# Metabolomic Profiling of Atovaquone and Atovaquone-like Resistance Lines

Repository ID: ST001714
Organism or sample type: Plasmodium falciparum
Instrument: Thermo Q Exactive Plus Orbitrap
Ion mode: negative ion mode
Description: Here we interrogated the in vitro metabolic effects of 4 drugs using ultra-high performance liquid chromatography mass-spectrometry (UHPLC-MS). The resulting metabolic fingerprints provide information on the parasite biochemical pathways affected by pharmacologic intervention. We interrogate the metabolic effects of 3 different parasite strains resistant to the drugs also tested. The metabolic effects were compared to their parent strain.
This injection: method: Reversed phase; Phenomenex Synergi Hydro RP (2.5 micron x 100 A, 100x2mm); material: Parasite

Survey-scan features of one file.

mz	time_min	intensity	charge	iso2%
245.195	12.39	5.9e4	-	-
297.255	12.39	5.9e4	-	-
278.034	12.39	5.4e4	-	-
260.187	12.39	5.1e4	-	-
218.022	12.39	4.8e4	-	-
346.279	12.39	4.7e4	-	-
340.035	12.42	5.2e4	-	-
345.276	12.46	2.1e5	-	-
235.119	12.46	1.3e5	-	-
217.108	12.46	1.2e5	-	-
173.129	12.47	1.1e5	-	-
186.113	12.49	2.8e5	-	-
357.276	12.49	2.2e5	1	-
227.177	12.49	9.8e4	-	-
268.192	12.49	5.6e4	-	-
234.135	12.50	1.9e5	1	-
192.096	12.50	8.4e4	-	-
272.187	12.50	7.5e4	-	-
113.024	12.50	6.4e4	-	-
343.260	12.51	1.2e5	-	-
119.035	12.51	1.1e5	-	-
356.262	12.51	6.6e4	-	-
341.245	12.52	7.2e4	-	-
344.244	12.55	9.6e4	-	-
290.161	12.55	8.9e4	-	-
418.318	12.55	8.4e4	-	-
331.260	12.56	6.9e4	-	-
282.207	12.62	3.0e5	-	-
243.208	12.62	2.6e5	1	-
281.182	12.64	5.0e4	-	-
261.055	12.65	1.3e5	-	-
147.047	12.65	5.7e4	-	-
283.211	12.65	4.8e4	-	-
125.061	12.66	6.9e4	-	-
389.302	12.66	6.2e4	-	-
326.195	12.66	4.8e4	-	-
282.129	12.68	5.8e4	-	-
270.092	12.68	5.7e4	-	-
279.184	12.69	1.5e5	-	-
210.090	12.69	5.2e4	-	-
